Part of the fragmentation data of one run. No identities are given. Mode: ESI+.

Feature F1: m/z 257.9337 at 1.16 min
{123.167 | 52.1; 146.038 | 32.4; 164.007 | 13.9; 172.985 | 3.3; 186.220 | 7.8; 198.886 | 11.4; 199.952 | 33.8; 202.180 | 10.2; 216.898 | 33.8; 241.213 | 100.0}

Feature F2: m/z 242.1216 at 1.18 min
{137.156 | 1.1; 139.028 | 1.2; 199.180 | 1.4; 222.968 | 1.2; 228.232 | 1.1; 237.067 | 1.4; 242.122 | 100.0}

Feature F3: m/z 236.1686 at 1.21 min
{80.923 | 4.4; 104.106 | 100.0; 118.147 | 13.9; 132.096 | 3.2; 145.997 | 3.1; 159.110 | 15.8; 171.130 | 11.6; 177.171 | 4.1; 178.069 | 5.3; 180.077 | 5.5; 193.873 | 6.0; 217.134 | 6.3; 218.099 | 20.2; 219.246 | 8.9}

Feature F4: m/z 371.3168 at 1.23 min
{101.122 | 10.2; 111.054 | 10.5; 128.960 | 55.7; 147.012 | 18.2; 159.096 | 12.3; 241.201 | 33.5; 247.299 | 6.9; 259.091 | 100.0; 265.204 | 8.9; 283.113 | 29.1; 309.200 | 15.2; 313.021 | 8.0; 321.768 | 7.3; 353.188 | 31.8}

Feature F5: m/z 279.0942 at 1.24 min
{101.873 | 2.8; 123.949 | 3.1; 205.262 | 3.2; 228.017 | 2.8; 238.164 | 2.8; 279.094 | 100.0}

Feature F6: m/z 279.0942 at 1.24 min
{123.160 | 12.0; 149.050 | 19.6; 164.978 | 54.2; 166.049 | 13.0; 167.107 | 22.0; 181.113 | 12.9; 205.064 | 100.0; 219.012 | 38.7; 235.181 | 11.4; 237.255 | 17.8; 243.286 | 20.4; 251.232 | 18.0; 261.135 | 55.9; 262.202 | 18.2}

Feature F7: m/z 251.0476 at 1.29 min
{82.935 | 16.8; 99.053 | 12.4; 107.969 | 11.5; 131.081 | 10.7; 134.992 | 13.0; 155.147 | 11.0; 166.946 | 16.7; 192.999 | 21.6; 195.176 | 29.2; 205.136 | 18.4; 207.174 | 10.4; 209.076 | 36.6; 215.142 | 43.3; 233.171 | 100.0}

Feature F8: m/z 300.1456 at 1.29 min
{168.131 | 12.0; 174.097 | 23.2; 212.209 | 11.1; 214.194 | 20.8; 226.964 | 12.3; 237.264 | 13.7; 240.952 | 13.5; 242.090 | 29.6; 243.236 | 25.8; 254.244 | 16.0; 255.256 | 12.4; 263.290 | 17.3; 281.205 | 13.5; 283.277 | 100.0}

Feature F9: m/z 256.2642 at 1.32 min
{116.082 | 10.1; 137.146 | 7.1; 162.037 | 34.1; 193.832 | 10.8; 196.087 | 49.3; 196.859 | 5.1; 198.161 | 5.8; 212.075 | 12.5; 214.072 | 22.2; 215.185 | 5.1; 221.084 | 8.8; 238.164 | 100.0; 239.155 | 79.3; 239.939 | 8.1}

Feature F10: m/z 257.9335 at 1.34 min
{60.021 | 8.9; 163.114 | 8.7; 164.028 | 20.4; 188.172 | 36.0; 193.998 | 28.8; 197.857 | 68.4; 200.133 | 38.4; 213.144 | 32.7; 216.077 | 22.1; 217.046 | 22.5; 226.157 | 11.8; 239.244 | 8.6; 240.175 | 73.5; 241.166 | 100.0}

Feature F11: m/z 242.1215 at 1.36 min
{110.061 | 1.3; 112.951 | 1.1; 242.121 | 100.0}

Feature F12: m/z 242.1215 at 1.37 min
{88.060 | 16.1; 110.084 | 17.7; 110.880 | 15.1; 116.141 | 17.2; 138.111 | 29.7; 163.065 | 11.9; 166.195 | 14.5; 169.856 | 9.7; 181.989 | 18.0; 200.133 | 56.4; 207.226 | 13.5; 224.263 | 100.0; 225.248 | 30.8; 236.078 | 8.9}

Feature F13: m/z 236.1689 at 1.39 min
{104.015 | 100.0; 171.179 | 13.0; 180.093 | 6.1; 193.981 | 4.8; 194.971 | 10.4; 195.789 | 3.6; 208.169 | 9.9; 218.074 | 12.4; 219.173 | 10.6}

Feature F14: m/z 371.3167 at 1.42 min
{111.053 | 8.5; 129.032 | 46.0; 147.054 | 19.0; 158.900 | 19.5; 241.168 | 23.7; 259.161 | 100.0; 265.180 | 6.6; 283.247 | 7.1; 297.145 | 4.7; 309.192 | 10.2; 310.976 | 13.0; 312.971 | 17.0; 326.867 | 5.5; 353.151 | 13.1}

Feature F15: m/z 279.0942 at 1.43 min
{95.061 | 2.8; 119.857 | 2.7; 144.916 | 3.4; 279.095 | 100.0}

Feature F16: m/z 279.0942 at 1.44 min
{135.132 | 13.6; 147.045 | 13.4; 149.099 | 12.9; 153.095 | 11.5; 161.070 | 17.8; 180.996 | 10.1; 195.218 | 9.4; 205.089 | 96.8; 219.046 | 26.9; 229.238 | 10.5; 233.275 | 10.2; 243.231 | 56.2; 261.110 | 100.0; 262.229 | 8.5}

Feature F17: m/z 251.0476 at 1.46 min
{107.946 | 12.2; 117.132 | 16.7; 131.134 | 17.8; 135.133 | 31.0; 163.118 | 13.7; 167.152 | 24.2; 169.146 | 42.1; 191.079 | 12.6; 193.151 | 56.5; 195.172 | 11.0; 209.089 | 32.3; 232.226 | 16.8; 233.241 | 100.0; 234.232 | 15.7}

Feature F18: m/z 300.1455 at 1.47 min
{128.006 | 5.7; 140.029 | 9.7; 142.976 | 8.1; 165.015 | 5.2; 184.961 | 5.3; 235.040 | 9.3; 240.998 | 23.2; 256.977 | 8.2; 258.938 | 8.1; 264.295 | 12.3; 265.052 | 10.2; 272.306 | 5.3; 282.298 | 58.4; 283.186 | 100.0}

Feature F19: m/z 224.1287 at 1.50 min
{59.986 | 5.4; 85.990 | 18.7; 132.130 | 14.7; 162.101 | 12.2; 165.112 | 100.0; 168.031 | 92.1; 182.183 | 8.4; 207.141 | 35.4; 208.103 | 45.0; 209.159 | 26.1}

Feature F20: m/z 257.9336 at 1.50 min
{92.949 | 25.1; 164.189 | 30.6; 257.932 | 100.0}

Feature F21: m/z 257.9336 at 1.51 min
{136.015 | 8.5; 141.131 | 6.8; 182.173 | 6.0; 188.008 | 4.3; 188.958 | 5.5; 198.013 | 19.7; 200.013 | 38.0; 214.192 | 5.2; 216.842 | 7.1; 226.091 | 41.6; 240.161 | 100.0; 241.149 | 37.6}

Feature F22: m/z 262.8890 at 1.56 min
{96.934 | 5.8; 146.019 | 5.8; 164.931 | 15.4; 175.150 | 6.2; 262.888 | 100.0}

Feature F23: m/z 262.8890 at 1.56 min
{88.103 | 3.8; 146.112 | 7.0; 163.048 | 8.3; 167.052 | 3.7; 171.189 | 4.5; 193.152 | 4.4; 199.176 | 6.3; 206.935 | 3.9; 218.205 | 5.3; 219.278 | 4.3; 221.995 | 8.6; 234.295 | 15.2; 245.187 | 100.0; 246.093 | 6.7}

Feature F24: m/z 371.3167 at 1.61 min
{111.130 | 11.2; 128.963 | 33.7; 147.071 | 24.4; 158.927 | 15.2; 234.903 | 3.8; 241.129 | 27.3; 257.290 | 4.1; 259.099 | 100.0; 283.281 | 4.9; 299.279 | 3.7; 309.290 | 13.9; 313.068 | 8.2; 315.247 | 4.0; 353.357 | 16.9}

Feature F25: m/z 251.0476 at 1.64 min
{69.002 | 7.9; 99.103 | 8.8; 133.119 | 8.0; 143.121 | 9.2; 155.113 | 6.6; 157.072 | 7.1; 169.108 | 4.9; 174.987 | 17.0; 193.141 | 28.0; 195.174 | 10.7; 205.101 | 49.8; 209.155 | 22.8; 223.231 | 12.1; 233.094 | 100.0}

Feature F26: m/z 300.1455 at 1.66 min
{71.027 | 5.1; 127.033 | 12.2; 156.143 | 8.2; 158.946 | 7.3; 163.046 | 7.2; 187.107 | 5.3; 239.274 | 7.7; 247.256 | 13.7; 256.313 | 6.0; 258.065 | 6.2; 264.261 | 14.3; 271.168 | 8.8; 282.292 | 32.5; 283.199 | 100.0}

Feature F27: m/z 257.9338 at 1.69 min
{142.842 | 33.7; 161.028 | 33.9; 199.037 | 39.9; 257.934 | 100.0}

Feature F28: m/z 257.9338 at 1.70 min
{104.018 | 4.9; 110.947 | 7.8; 140.151 | 7.0; 144.043 | 23.3; 181.867 | 21.2; 183.080 | 11.2; 198.050 | 11.8; 200.064 | 18.7; 212.088 | 15.3; 216.148 | 23.6; 217.037 | 43.5; 230.170 | 14.6; 230.910 | 8.2; 241.293 | 100.0}

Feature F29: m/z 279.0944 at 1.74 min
{114.137 | 2.5; 116.041 | 2.6; 231.293 | 2.6; 273.756 | 3.0; 279.094 | 100.0}

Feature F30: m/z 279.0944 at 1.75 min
{149.107 | 24.6; 164.920 | 14.8; 177.177 | 9.6; 181.030 | 12.9; 204.999 | 43.1; 206.955 | 8.4; 209.159 | 17.1; 219.057 | 18.9; 233.122 | 28.4; 234.129 | 8.8; 243.135 | 20.3; 251.191 | 8.3; 261.245 | 100.0; 262.223 | 17.1}

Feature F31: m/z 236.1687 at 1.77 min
{104.067 | 100.0; 117.158 | 4.1; 156.100 | 7.0; 159.210 | 14.4; 171.156 | 25.9; 187.175 | 4.3; 191.202 | 5.3; 193.993 | 12.4; 194.984 | 9.8; 208.122 | 5.8; 218.227 | 30.0}

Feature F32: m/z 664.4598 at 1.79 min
{551.331 | 6.7; 552.331 | 14.8; 607.469 | 24.9; 608.420 | 100.0; 609.322 | 4.6}

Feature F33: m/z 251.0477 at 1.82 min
{95.109 | 19.7; 113.069 | 9.5; 117.103 | 47.1; 120.106 | 6.5; 121.113 | 14.1; 188.082 | 6.3; 191.179 | 10.4; 192.885 | 62.5; 209.076 | 26.3; 209.937 | 10.0; 215.136 | 30.0; 232.268 | 12.9; 233.202 | 100.0; 233.991 | 11.6}

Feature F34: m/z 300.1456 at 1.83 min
{123.162 | 7.5; 158.961 | 7.4; 168.202 | 6.0; 201.173 | 15.0; 202.148 | 8.7; 235.007 | 11.5; 240.235 | 5.9; 240.933 | 8.7; 243.292 | 7.3; 258.118 | 9.3; 264.258 | 11.2; 272.343 | 8.7; 276.973 | 8.8; 283.328 | 100.0}

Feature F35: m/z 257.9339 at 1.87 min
{117.153 | 19.2; 131.119 | 14.4; 172.184 | 15.1; 175.124 | 13.9; 182.145 | 38.8; 197.966 | 33.5; 199.108 | 33.3; 199.983 | 41.9; 213.014 | 26.6; 216.780 | 22.9; 222.283 | 14.5; 226.281 | 41.8; 240.097 | 15.3; 241.160 | 100.0}

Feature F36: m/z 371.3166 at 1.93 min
{101.117 | 6.3; 111.117 | 6.2; 128.980 | 20.2; 147.028 | 39.2; 159.010 | 19.8; 185.061 | 6.5; 241.209 | 23.8; 259.195 | 100.0; 283.248 | 6.9; 309.378 | 11.6; 310.998 | 6.0; 313.053 | 7.4; 315.224 | 8.9; 353.340 | 11.7}

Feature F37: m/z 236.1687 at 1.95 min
{104.073 | 100.0; 119.065 | 9.8; 137.168 | 3.2; 159.168 | 6.4; 171.098 | 28.9; 194.133 | 7.1; 194.926 | 17.7; 218.269 | 22.4; 219.221 | 10.6; 221.218 | 3.2}

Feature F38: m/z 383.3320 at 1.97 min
{128.951 | 2.9; 140.821 | 2.6; 163.149 | 3.3; 172.964 | 4.5; 247.243 | 8.3; 292.855 | 3.1; 326.286 | 3.5; 327.079 | 12.9; 383.332 | 100.0}

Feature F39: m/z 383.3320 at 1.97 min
{159.119 | 9.8; 163.060 | 25.9; 175.024 | 19.0; 225.113 | 7.8; 247.209 | 100.0; 271.280 | 9.2; 291.169 | 24.6; 320.048 | 9.2; 323.077 | 15.6; 323.879 | 11.7; 325.080 | 12.4; 327.196 | 31.8; 365.225 | 60.9; 366.201 | 10.1}

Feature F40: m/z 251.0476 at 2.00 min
{109.083 | 15.1; 113.005 | 9.0; 119.096 | 10.7; 120.996 | 9.8; 135.008 | 11.2; 138.063 | 10.0; 141.142 | 11.8; 149.174 | 17.2; 177.098 | 16.4; 193.131 | 21.4; 209.152 | 9.5; 209.987 | 37.6; 215.164 | 31.0; 233.199 | 100.0}

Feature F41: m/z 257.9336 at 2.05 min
{128.833 | 57.4; 130.083 | 61.2; 239.727 | 58.0; 257.934 | 100.0}

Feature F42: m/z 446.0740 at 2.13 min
{311.131 | 3.5; 366.147 | 6.0; 371.293 | 7.5; 385.908 | 3.6; 388.147 | 7.2; 401.212 | 6.8; 402.098 | 5.9; 410.971 | 72.3; 414.129 | 5.2; 427.205 | 3.6; 428.896 | 100.0; 436.370 | 3.5; 437.380 | 25.9; 438.212 | 4.2}

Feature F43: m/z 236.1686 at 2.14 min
{104.098 | 100.0; 113.022 | 5.5; 133.105 | 7.0; 159.113 | 15.2; 166.090 | 3.1; 171.146 | 10.0; 194.167 | 3.2; 206.087 | 3.5; 208.225 | 7.8; 218.176 | 21.4; 219.203 | 5.2}

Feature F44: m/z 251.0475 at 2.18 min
{115.091 | 10.9; 135.151 | 20.7; 169.024 | 16.7; 175.044 | 23.3; 177.135 | 35.6; 191.036 | 10.0; 195.186 | 15.1; 205.067 | 42.1; 205.984 | 12.8; 207.203 | 10.7; 215.039 | 15.9; 232.219 | 32.8; 233.197 | 100.0; 234.129 | 16.5}

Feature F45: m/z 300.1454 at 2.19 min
{85.087 | 4.7; 128.070 | 8.0; 190.175 | 4.7; 194.203 | 4.9; 200.018 | 4.9; 211.113 | 9.7; 229.084 | 8.7; 240.104 | 7.9; 254.059 | 10.4; 258.085 | 9.3; 265.210 | 9.9; 281.138 | 6.8; 282.191 | 100.0; 283.162 | 92.6}

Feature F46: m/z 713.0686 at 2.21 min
{184.890 | 5.5; 215.110 | 9.0; 506.515 | 4.9; 544.598 | 8.0; 548.446 | 4.3; 550.741 | 4.1; 585.450 | 14.0; 597.917 | 7.1; 633.271 | 5.8; 650.984 | 5.0; 677.625 | 10.1; 692.360 | 6.4; 695.768 | 100.0; 696.494 | 23.2}

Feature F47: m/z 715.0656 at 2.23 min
{367.651 | 13.8; 458.098 | 18.8; 516.255 | 9.4; 521.854 | 9.1; 528.051 | 19.1; 601.323 | 11.3; 617.488 | 10.4; 647.298 | 20.5; 653.513 | 18.6; 669.430 | 11.1; 675.890 | 10.2; 696.366 | 22.8; 697.700 | 100.0; 698.630 | 12.5}

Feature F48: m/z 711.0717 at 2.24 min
{371.325 | 5.8; 391.175 | 5.7; 408.227 | 8.3; 454.162 | 5.4; 476.829 | 5.6; 549.475 | 9.2; 627.336 | 7.4; 635.803 | 6.2; 676.531 | 23.1; 685.237 | 11.0; 692.342 | 12.3; 693.428 | 79.8; 694.471 | 100.0; 699.516 | 13.1}

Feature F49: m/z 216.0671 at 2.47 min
{85.093 | 74.2; 111.096 | 31.9; 127.991 | 100.0; 129.061 | 16.2; 154.074 | 32.1; 156.061 | 6.5; 184.020 | 21.3}

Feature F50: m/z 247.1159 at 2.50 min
{59.067 | 19.8; 104.975 | 45.9; 123.111 | 20.9; 124.087 | 100.0; 135.147 | 14.7; 149.179 | 16.3; 171.136 | 18.3; 186.991 | 35.1; 191.192 | 25.5; 201.132 | 23.2; 211.080 | 12.5; 215.008 | 43.2; 228.154 | 14.5; 229.179 | 59.9}

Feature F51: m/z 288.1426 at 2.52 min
{124.059 | 14.3; 152.074 | 18.1; 176.176 | 11.1; 182.064 | 100.0; 200.099 | 12.1; 206.106 | 14.9; 226.085 | 97.1; 227.096 | 14.1; 228.085 | 27.2; 241.166 | 10.4; 253.148 | 12.6; 256.085 | 34.4; 270.065 | 91.0; 271.145 | 25.0}

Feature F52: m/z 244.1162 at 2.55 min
{98.077 | 3.9; 128.066 | 4.0; 130.059 | 5.7; 143.048 | 48.8; 147.131 | 24.6; 156.181 | 5.0; 161.998 | 8.6; 172.975 | 17.0; 183.980 | 4.7; 201.160 | 5.4; 202.160 | 4.9; 212.142 | 15.8; 226.136 | 100.0; 227.157 | 12.0}

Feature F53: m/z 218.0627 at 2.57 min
{130.010 | 1.8; 218.062 | 100.0}

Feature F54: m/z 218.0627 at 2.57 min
{87.072 | 17.3; 111.028 | 19.9; 112.075 | 10.5; 116.112 | 13.4; 127.972 | 20.9; 130.026 | 100.0; 155.191 | 4.9; 200.063 | 5.1; 201.225 | 8.3}

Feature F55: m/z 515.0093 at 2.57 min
{104.993 | 30.8; 186.996 | 100.0; 268.999 | 54.8}

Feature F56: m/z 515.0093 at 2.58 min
{268.987 | 8.7; 350.994 | 19.2; 431.905 | 16.3; 433.078 | 100.0; 433.688 | 33.2}

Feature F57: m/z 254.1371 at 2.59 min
{103.143 | 31.8; 148.157 | 30.4; 168.032 | 16.0; 171.081 | 11.0; 172.058 | 18.0; 184.141 | 42.0; 194.075 | 33.2; 195.097 | 32.2; 196.171 | 31.3; 197.184 | 17.7; 222.219 | 34.4; 226.211 | 17.1; 236.206 | 100.0; 237.148 | 57.9}

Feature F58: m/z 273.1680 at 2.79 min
{128.002 | 21.2; 171.080 | 10.7; 184.029 | 31.2; 184.955 | 51.6; 191.104 | 10.5; 199.111 | 14.2; 202.122 | 17.4; 207.175 | 72.7; 211.129 | 11.1; 213.065 | 9.4; 215.120 | 23.2; 227.115 | 25.1; 229.153 | 9.5; 255.245 | 100.0}

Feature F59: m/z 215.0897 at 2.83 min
{214.143 | 0.9; 215.054 | 1.4; 215.059 | 1.3; 215.090 | 100.0; 215.126 | 11.9}

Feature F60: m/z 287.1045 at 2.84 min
{182.011 | 78.8; 183.781 | 17.9; 185.167 | 22.2; 187.087 | 20.8; 188.099 | 60.3; 204.991 | 22.3; 214.056 | 27.7; 226.958 | 69.0; 228.148 | 24.6; 241.243 | 25.3; 243.142 | 24.3; 252.258 | 21.2; 255.187 | 32.5; 269.261 | 100.0}

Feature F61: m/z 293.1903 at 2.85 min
{100.076 | 29.6; 128.874 | 100.0; 157.018 | 3.6; 194.059 | 28.1; 203.016 | 4.1; 211.094 | 3.8; 219.124 | 3.1; 221.050 | 3.5; 229.042 | 7.4; 235.121 | 3.6; 236.774 | 3.6; 260.973 | 52.7; 262.023 | 3.1; 275.152 | 37.4}

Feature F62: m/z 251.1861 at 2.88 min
{59.042 | 39.2; 101.058 | 5.4; 115.018 | 4.1; 117.023 | 100.0; 128.988 | 3.3; 135.031 | 11.1; 175.079 | 73.1; 193.071 | 17.6; 233.076 | 27.3}

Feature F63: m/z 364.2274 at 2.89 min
{116.047 | 6.2; 131.990 | 76.7; 265.057 | 100.0; 346.300 | 4.2; 347.238 | 3.8}

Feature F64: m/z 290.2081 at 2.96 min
{160.129 | 20.2; 174.122 | 17.4; 180.205 | 24.2; 184.086 | 20.6; 186.042 | 16.0; 201.988 | 26.3; 204.035 | 35.1; 208.199 | 31.4; 230.226 | 14.5; 245.288 | 33.6; 255.186 | 25.4; 258.091 | 24.4; 272.175 | 100.0; 273.113 | 91.9}

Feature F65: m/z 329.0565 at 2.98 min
{98.984 | 6.3; 119.993 | 14.8; 127.058 | 7.9; 135.080 | 4.7; 137.060 | 4.4; 175.075 | 7.8; 201.095 | 14.7; 226.885 | 12.7; 229.105 | 7.0; 240.790 | 6.4; 277.217 | 12.5; 287.129 | 27.9; 293.194 | 31.1; 311.205 | 100.0}

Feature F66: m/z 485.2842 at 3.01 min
{254.131 | 100.0; 328.820 | 15.9; 349.136 | 35.3; 351.115 | 11.7; 386.234 | 11.6; 390.956 | 26.9; 427.209 | 12.7; 435.423 | 13.5; 440.188 | 18.6; 449.235 | 31.4; 453.320 | 24.3; 467.218 | 46.9; 468.392 | 38.9; 477.014 | 19.4}

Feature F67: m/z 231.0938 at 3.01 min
{132.048 | 19.9; 231.094 | 100.0}

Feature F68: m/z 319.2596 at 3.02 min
{88.113 | 61.9; 213.105 | 32.0; 225.044 | 34.1; 231.125 | 9.1; 232.135 | 25.8; 245.117 | 7.7; 259.149 | 10.0; 273.284 | 36.2; 275.331 | 9.9; 283.127 | 9.9; 287.056 | 12.6; 291.201 | 13.5; 301.189 | 100.0; 302.116 | 12.8}

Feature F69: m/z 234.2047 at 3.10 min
{90.042 | 7.3; 108.089 | 23.7; 109.090 | 54.2; 115.886 | 20.7; 122.117 | 7.6; 151.100 | 100.0; 174.206 | 16.9; 176.217 | 9.2; 177.004 | 14.2; 191.934 | 9.5; 196.220 | 10.0; 216.142 | 27.9; 217.157 | 15.5; 219.212 | 6.8}

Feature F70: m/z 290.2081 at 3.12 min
{135.051 | 25.8; 136.916 | 27.5; 145.031 | 27.1; 290.212 | 100.0}

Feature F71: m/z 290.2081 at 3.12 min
{164.182 | 12.4; 170.103 | 11.7; 184.973 | 44.2; 195.085 | 12.9; 196.085 | 14.9; 204.095 | 35.1; 208.181 | 20.9; 232.211 | 24.5; 245.243 | 13.4; 254.190 | 14.4; 255.293 | 17.7; 258.299 | 15.3; 272.078 | 100.0; 273.050 | 60.9}

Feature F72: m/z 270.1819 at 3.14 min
{167.946 | 13.5; 188.005 | 15.1; 200.045 | 100.0; 252.137 | 4.0}

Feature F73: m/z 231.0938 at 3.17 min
{126.018 | 19.0; 127.017 | 14.6; 131.987 | 46.0; 148.153 | 17.0; 154.166 | 71.5; 155.181 | 100.0; 157.117 | 14.4; 162.059 | 61.0; 173.079 | 38.3; 174.013 | 17.0; 199.183 | 23.8; 204.218 | 72.8; 213.190 | 42.4; 214.213 | 31.3}

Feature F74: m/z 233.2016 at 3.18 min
{89.093 | 11.2; 106.991 | 100.0; 108.010 | 64.4; 116.018 | 5.1; 151.057 | 5.5; 170.219 | 9.9; 171.113 | 26.8; 173.193 | 9.8; 215.077 | 12.7}

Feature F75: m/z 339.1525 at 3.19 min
{100.018 | 3.4; 109.851 | 3.6; 123.858 | 4.4; 166.935 | 3.1; 201.821 | 3.1; 227.900 | 3.7; 251.048 | 100.0; 251.072 | 4.1; 256.265 | 9.9; 299.125 | 3.5}

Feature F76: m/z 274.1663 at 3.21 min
{172.058 | 23.2; 192.124 | 24.6; 208.128 | 49.6; 211.118 | 20.1; 213.976 | 13.6; 214.960 | 21.9; 216.028 | 59.8; 232.085 | 25.5; 238.096 | 17.1; 239.077 | 17.9; 242.144 | 12.6; 255.236 | 20.4; 256.129 | 100.0; 257.226 | 62.1}

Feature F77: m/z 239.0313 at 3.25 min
{133.086 | 34.8; 165.054 | 16.3; 193.122 | 43.3; 221.118 | 59.3; 239.031 | 100.0}

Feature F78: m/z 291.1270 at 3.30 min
{185.043 | 21.4; 217.019 | 100.0; 235.069 | 61.4; 259.097 | 45.5; 273.145 | 28.7}

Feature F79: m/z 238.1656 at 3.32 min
{132.833 | 62.4; 149.028 | 68.1; 168.076 | 100.0; 178.854 | 76.9; 181.895 | 71.4; 214.785 | 65.6; 236.001 | 59.4}

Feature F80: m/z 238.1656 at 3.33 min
{61.023 | 31.5; 72.089 | 20.3; 75.081 | 73.8; 101.049 | 18.1; 128.088 | 13.2; 131.899 | 11.3; 144.128 | 20.4; 163.116 | 17.6; 168.084 | 57.5; 196.874 | 26.9; 210.178 | 12.0; 217.831 | 11.6; 220.052 | 98.2; 221.129 | 100.0}

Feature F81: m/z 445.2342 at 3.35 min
{275.232 | 19.8; 300.132 | 16.5; 385.814 | 15.1; 387.100 | 62.4; 399.238 | 19.1; 407.160 | 24.5; 409.159 | 24.6; 412.415 | 15.5; 413.281 | 12.2; 417.291 | 12.7; 426.237 | 29.2; 427.218 | 100.0; 428.274 | 29.7; 436.354 | 14.9}

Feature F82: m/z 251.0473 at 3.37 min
{117.139 | 12.5; 123.069 | 24.1; 141.059 | 9.6; 151.009 | 12.5; 181.159 | 14.4; 189.087 | 18.9; 190.997 | 11.8; 193.110 | 23.4; 195.084 | 10.7; 205.130 | 26.5; 209.151 | 21.3; 213.202 | 9.3; 215.119 | 7.9; 233.123 | 100.0}

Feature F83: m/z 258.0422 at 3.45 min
{194.010 | 4.7; 196.006 | 100.0; 258.043 | 37.7}

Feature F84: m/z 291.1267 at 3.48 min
{185.026 | 14.0; 216.992 | 67.5; 235.005 | 6.2; 259.082 | 100.0; 273.064 | 15.6}

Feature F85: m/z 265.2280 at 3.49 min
{72.100 | 35.6; 176.070 | 59.4; 177.080 | 21.8; 183.044 | 7.3; 192.090 | 100.0; 206.110 | 8.6; 220.132 | 38.6; 247.144 | 6.1}

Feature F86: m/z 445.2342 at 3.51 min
{325.214 | 32.7; 327.189 | 33.3; 333.221 | 31.9; 336.187 | 51.9; 373.235 | 41.8; 384.935 | 52.7; 387.213 | 79.1; 408.337 | 40.1; 409.404 | 47.5; 426.387 | 88.0; 427.297 | 100.0; 428.300 | 81.7; 435.335 | 49.6; 436.881 | 31.1}

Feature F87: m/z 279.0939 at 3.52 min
{81.115 | 14.9; 89.061 | 32.7; 127.164 | 15.1; 133.028 | 17.1; 163.007 | 12.7; 165.084 | 11.2; 177.192 | 15.4; 181.214 | 10.7; 195.185 | 100.0; 205.085 | 34.9; 229.171 | 10.0; 235.255 | 13.7; 243.249 | 26.5; 261.272 | 88.1}

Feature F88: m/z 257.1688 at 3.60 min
{88.124 | 53.4; 90.116 | 25.7; 135.081 | 16.9; 153.053 | 15.8; 169.174 | 14.3; 175.137 | 100.0; 195.092 | 53.7; 197.078 | 15.5; 211.091 | 19.8; 215.018 | 33.7; 221.270 | 15.6; 225.220 | 15.5; 230.045 | 95.8; 239.251 | 75.9}

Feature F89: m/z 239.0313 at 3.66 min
{72.060 | 16.9; 88.026 | 100.0; 89.074 | 8.9; 132.990 | 17.9; 134.103 | 4.0; 177.130 | 4.6; 203.175 | 4.1; 211.045 | 26.9; 221.194 | 10.3}

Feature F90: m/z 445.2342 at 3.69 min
{281.351 | 27.4; 295.318 | 34.0; 333.199 | 29.0; 339.206 | 37.6; 366.364 | 27.7; 387.258 | 63.2; 399.480 | 42.4; 403.357 | 34.7; 408.266 | 31.2; 411.087 | 42.2; 426.317 | 73.9; 427.309 | 100.0; 428.329 | 35.0; 429.511 | 47.2}

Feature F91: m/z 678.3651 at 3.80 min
{221.126 | 19.4; 492.473 | 23.1; 493.387 | 77.2; 567.276 | 25.6; 591.341 | 21.5; 605.627 | 22.5; 608.532 | 17.9; 620.380 | 31.2; 633.728 | 17.9; 634.379 | 15.1; 642.475 | 17.0; 659.659 | 29.7; 660.383 | 81.8; 661.478 | 100.0}

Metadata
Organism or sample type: Homo sapiens
Instrument: LTQ Orbitrap Velos
Study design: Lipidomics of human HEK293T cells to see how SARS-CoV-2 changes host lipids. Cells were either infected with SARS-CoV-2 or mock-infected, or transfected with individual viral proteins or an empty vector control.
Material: cells
Treatment: SARS-CoV-2 infection (USA-WA1/2020)
Strain: HEK293T-ACE2
Dataset: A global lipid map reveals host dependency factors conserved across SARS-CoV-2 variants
